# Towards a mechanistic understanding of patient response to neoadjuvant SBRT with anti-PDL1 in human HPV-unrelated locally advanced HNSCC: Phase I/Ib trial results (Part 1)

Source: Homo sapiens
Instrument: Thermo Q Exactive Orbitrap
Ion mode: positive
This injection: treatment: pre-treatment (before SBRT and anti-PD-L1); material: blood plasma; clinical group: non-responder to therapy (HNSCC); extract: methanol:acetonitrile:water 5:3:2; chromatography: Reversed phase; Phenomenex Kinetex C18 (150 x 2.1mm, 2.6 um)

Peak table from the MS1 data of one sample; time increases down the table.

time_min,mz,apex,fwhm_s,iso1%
4.31,132.068,4.3e4,7,-
4.31,382.989,3.9e4,8,-
4.31,140.034,3.4e4,5,-
4.31,173.078,3.2e4,3,-
4.31,235.133,3.2e4,4,-
4.31,131.534,3.1e4,3,-
4.31,149.060,2.7e4,14,-
4.32,337.062,1.8e5,28,-
4.32,623.135,1.0e5,14,-
4.32,293.231,7.1e4,5,-
4.32,100.113,6.9e4,18,-
4.32,127.075,5.3e4,13,-
4.32,358.021,4.5e4,45,-
4.32,158.538,3.6e4,2,-
4.32,85.048,3.4e4,5,-
4.32,510.186,3.3e4,10,-
4.32,538.146,3.3e4,4,-
4.32,190.107,3.2e4,4,-
4.32,174.112,3.2e4,4,-
4.32,148.097,3.1e4,6,-
4.32,317.064,2.5e4,2,-
4.32,295.932,8.3e4,8,-
4.32,196.126,3.9e4,12,-
4.32,335.019,3.2e4,8,-
4.32,428.036,2.9e4,3,-
4.33,196.097,3.0e4,12,-
4.33,125.964,3.0e4,7,-
4.33,209.154,3.0e4,10,-
4.33,182.092,2.6e4,4,-
4.34,166.050,2.5e4,3,-
4.35,137.071,3.1e4,7,-
4.35,188.092,2.3e4,1,-
4.35,267.268,2.1e4,3,-
4.36,82.015,3.0e4,5,-
4.36,152.082,2.5e4,3,-
4.36,138.066,2.4e4,2,-
4.36,120.081,2.3e4,5,-
4.36,113.024,3.0e4,6,-
4.36,97.065,2.1e4,2,-
4.37,293.007,4.0e4,2,-
4.37,607.170,3.8e4,3,-
4.37,206.085,3.2e4,5,-
4.37,116.002,3.1e4,5,-
4.37,539.145,2.5e4,8,-
4.37,153.055,3.1e4,4,-
4.37,186.112,2.7e4,3,-
4.38,110.522,5.7e4,10,-
4.38,127.075,4.8e4,5,-
4.38,354.013,3.7e4,2,-
4.38,171.993,3.4e4,7,-
4.38,538.163,3.3e4,10,-
4.38,198.992,3.3e4,11,-
4.38,200.128,3.1e4,6,-
4.38,612.182,3.0e4,8,-
4.38,135.117,2.9e4,5,-
4.38,215.016,2.5e4,2,-
4.39,303.023,2.6e4,2,-
4.39,100.033,2.5e4,4,-
4.39,141.983,2.3e4,2,-
4.39,369.351,4.7e4,6,-
4.39,293.235,4.4e4,5,-
4.39,104.031,4.3e4,6,-
4.39,168.102,2.9e4,4,-
4.39,185.117,2.5e4,6,-
4.39,71.050,2.2e4,4,-
4.40,292.964,3.9e4,2,-
4.40,137.987,2.5e4,3,-
4.41,168.123,2.5e4,3,-
4.41,527.183,3.0e4,2,-
4.41,237.221,2.9e4,7,-
4.41,141.055,2.8e4,5,-
4.41,109.065,2.6e4,9,-
4.41,133.101,2.4e4,2,-
4.41,145.040,2.2e4,2,-
4.41,668.175,1.9e4,3,-
4.43,350.015,5.1e4,15,-
4.43,178.009,3.0e4,7,-
4.43,85.085,2.1e4,3,-
4.43,295.926,1.2e5,4,-
4.44,140.070,5.7e4,7,-
4.44,293.007,3.4e4,7,-
4.44,147.113,2.6e4,5,-
4.44,345.017,2.5e4,3,-
4.44,152.082,2.5e4,7,-
4.44,99.014,2.1e4,2,-
4.44,152.036,2.7e4,6,-
4.44,179.107,2.3e4,4,-
4.46,137.071,3.4e4,8,-
4.46,99.092,3.3e4,6,-
4.46,521.136,3.3e4,35,-
4.46,335.019,3.2e4,4,-
4.46,137.132,2.9e4,4,-
4.46,435.170,2.8e4,4,-
4.46,80.025,2.8e4,6,-
4.46,103.087,3.0e4,5,-
4.46,168.016,2.8e4,4,-
4.46,595.136,2.4e4,3,-
4.46,97.065,2.0e4,3,-
4.48,521.117,3.4e4,9,-
4.48,107.086,3.2e4,5,-
4.48,211.169,2.7e4,8,-
4.48,124.059,2.6e4,9,-
4.49,113.096,2.7e4,7,-
4.49,120.066,2.4e4,3,-
4.49,357.066,3.2e4,22,-
4.51,127.075,5.9e4,6,-
4.51,293.233,4.3e4,11,-
4.51,200.128,3.4e4,3,-
4.51,170.117,3.3e4,7,-
4.51,148.097,3.1e4,2,-
4.51,194.081,3.0e4,3,-
4.51,130.123,3.0e4,3,-
4.51,71.050,2.9e4,6,-
4.51,129.091,2.8e4,5,-
4.51,125.038,2.4e4,5,-
4.51,156.042,3.5e4,5,-
4.51,332.057,3.3e4,5,-
4.51,667.175,3.3e4,13,-
4.51,129.074,3.2e4,2,-
4.51,253.216,3.0e4,12,-
4.51,202.107,2.9e4,8,-
4.51,181.988,2.8e4,6,-
4.51,359.027,2.6e4,4,-
4.51,186.981,2.6e4,6,-
4.51,269.107,2.5e4,2,-
4.51,137.987,2.5e4,4,-
4.51,141.983,2.3e4,2,-
4.52,147.065,3.6e4,28,-
4.52,116.002,2.4e4,2,-
4.53,333.051,3.2e4,4,-
4.53,150.077,2.5e4,8,-
4.53,107.086,2.4e4,3,-
4.53,168.123,2.4e4,6,-
4.54,292.962,4.3e4,2,-
4.54,150.027,3.2e4,9,-
4.54,184.097,3.2e4,12,-
4.54,359.006,3.1e4,5,-
4.54,196.097,2.9e4,4,-
4.54,643.103,2.6e4,4,-
4.54,429.088,2.6e4,4,-
4.54,133.069,2.4e4,4,-
4.54,196.126,2.4e4,5,-
4.54,174.112,2.3e4,2,-
4.54,146.060,2.2e4,3,-
4.54,71.030,3.1e4,6,-
4.54,175.533,3.1e4,5,-
4.54,80.025,3.0e4,4,-
4.54,105.091,2.9e4,4,-
4.54,97.065,2.7e4,4,-
4.55,127.075,5.6e4,3,-
4.55,269.247,3.0e4,20,-
4.55,374.098,2.9e4,26,-
4.55,179.106,2.8e4,12,-
4.55,281.247,2.4e4,5,-
4.55,118.032,2.0e4,2,-
4.56,182.092,2.7e4,4,-
4.56,131.070,2.6e4,3,-
4.56,193.122,2.5e4,2,-
4.57,132.004,3.0e4,31,-
4.57,70.041,3.0e4,12,-
4.57,89.072,2.6e4,12,-
4.57,91.543,2.3e4,3,-
4.58,355.012,8.6e4,15,-
4.58,357.008,4.8e4,16,-
4.58,382.989,4.0e4,12,-
4.58,203.102,4.0e4,20,-
4.58,612.184,3.2e4,3,-
4.58,194.081,2.9e4,2,-
4.58,595.135,2.7e4,8,-
4.58,207.032,2.6e4,5,-
4.58,730.243,2.6e4,6,-
4.58,148.097,2.6e4,6,-
4.58,112.967,2.5e4,5,-
4.58,297.243,2.5e4,11,-
4.59,127.075,4.2e4,3,-
4.59,224.067,3.2e4,19,-
4.61,99.081,2.9e4,17,-
4.62,80.025,2.3e4,5,-
4.62,124.059,2.9e4,5,-
4.63,290.308,6.7e4,3,-
4.63,295.926,6.3e4,3,-
4.63,94.547,3.2e4,3,-
4.64,338.017,4.0e4,24,-
4.64,335.019,3.5e4,10,-
4.64,99.014,3.2e4,4,-
4.64,168.102,3.0e4,13,-
4.64,213.148,3.0e4,3,-
4.64,187.133,2.9e4,11,-
4.64,336.018,2.8e4,3,-
4.64,161.969,2.7e4,3,-
4.64,435.170,2.8e4,12,-
4.64,75.101,2.8e4,9,-
4.64,159.065,2.0e4,3,-
4.65,171.076,3.1e4,8,-
4.65,106.050,2.6e4,6,-
4.65,211.169,2.6e4,16,-
4.65,354.040,1.0e5,35,-
4.65,355.025,8.6e4,25,-
4.65,127.075,5.9e4,6,-
4.65,373.016,4.7e4,25,-
4.65,307.113,3.4e4,25,-
4.65,332.057,3.1e4,7,-
4.65,97.065,3.0e4,10,-
4.65,199.133,3.0e4,12,-
4.65,359.027,2.6e4,8,-
4.65,292.962,2.6e4,3,-
4.65,129.091,2.4e4,2,-
4.65,182.058,1.9e4,4,-
4.66,352.016,3.9e4,18,-
4.66,153.054,3.2e4,14,-
4.66,109.065,2.8e4,14,-
4.66,127.058,2.6e4,4,-
4.66,73.029,2.5e4,11,-
4.66,150.077,2.5e4,6,-
4.66,202.029,2.4e4,3,-
4.66,388.046,2.2e4,2,-
4.66,227.022,2.2e4,4,-
4.66,81.034,2.1e4,8,-
4.67,196.126,2.8e4,5,-
4.67,150.027,2.6e4,5,-
4.67,331.283,4.6e4,23,-
4.67,353.026,3.2e4,14,-
4.67,295.930,2.9e4,5,-
4.67,612.184,2.9e4,2,-
4.67,482.154,2.9e4,4,-
4.67,382.990,2.8e4,9,-
4.67,70.041,2.7e4,7,-
4.67,197.117,2.5e4,3,-
4.67,105.091,2.4e4,8,-
4.67,125.003,2.2e4,4,-
4.68,133.101,2.6e4,6,-
4.68,71.030,2.1e4,3,-
4.68,253.216,2.1e4,6,-
4.69,269.107,2.0e4,1,-
4.70,133.049,2.1e4,4,-
4.70,174.112,2.9e4,11,-
4.70,88.113,2.8e4,18,-
4.72,213.148,2.4e4,9,-
4.72,80.025,2.4e4,4,-
4.72,85.048,2.2e4,1,-
4.72,207.032,1.9e4,4,-
4.73,98.014,2.2e4,7,-
4.73,125.023,2.2e4,4,-
4.74,200.128,2.5e4,10,-
4.74,129.091,2.5e4,4,-
4.74,521.118,2.3e4,6,-
4.74,107.071,2.1e4,3,-
4.76,71.050,3.2e4,24,-
4.76,71.030,3.0e4,5,-
4.76,118.035,2.7e4,4,-
4.76,510.185,2.5e4,5,-
4.76,188.092,2.2e4,2,-
4.76,113.096,2.1e4,6,-
4.77,127.075,5.8e4,5,-
4.77,137.132,2.3e4,5,-
4.77,85.048,1.9e4,3,-
4.79,73.029,2.6e4,6,-
4.79,145.097,2.2e4,3,-
4.79,159.065,2.1e4,9,-
4.80,130.123,2.5e4,21,-
4.80,127.058,2.3e4,10,-
4.80,612.162,1.9e4,2,-
4.80,174.128,2.5e4,6,-
4.80,133.050,2.3e4,7,-
4.80,82.015,2.0e4,4,-
4.82,70.041,2.0e4,3,-
4.82,112.067,1.9e4,3,-
4.82,253.216,2.1e4,3,-
4.82,182.058,2.0e4,5,-
4.84,129.139,2.9e4,4,-
4.84,658.224,2.7e4,12,-
4.84,174.112,2.6e4,3,-
4.84,196.097,2.5e4,11,-
4.84,359.044,2.5e4,3,-
4.84,297.243,2.4e4,5,-
4.84,80.025,2.2e4,6,-
4.85,94.066,3.0e4,9,-
4.85,76.077,2.2e4,2,-
4.85,120.066,2.0e4,5,-
4.86,118.035,2.2e4,6,-
4.86,130.967,1.9e4,6,-
4.86,612.160,1.9e4,3,-
4.87,90.508,2.3e4,5,-
4.87,171.076,2.1e4,4,-
4.87,207.032,2.0e4,3,-
4.87,188.128,1.8e4,3,-
4.88,352.016,1.9e4,2,-
4.88,539.145,1.7e4,3,-
4.89,113.108,1.8e4,3,-
4.90,447.099,3.0e4,10,-
4.90,510.185,2.8e4,3,-
4.90,75.101,2.5e4,3,-
4.90,78.000,2.2e4,9,-
4.90,112.067,2.0e4,3,-
4.91,129.102,1.8e4,5,-
4.92,94.547,2.9e4,8,-
4.92,172.206,2.8e4,5,-
4.92,129.139,2.1e4,2,-
4.92,148.097,2.1e4,3,-
4.92,112.967,2.1e4,3,-
4.94,120.081,2.3e4,3,-
4.94,359.028,2.1e4,5,-
4.94,76.076,1.9e4,3,-
4.97,510.185,2.2e4,2,-
4.98,357.066,2.8e4,15,-
4.98,137.132,1.8e4,2,-
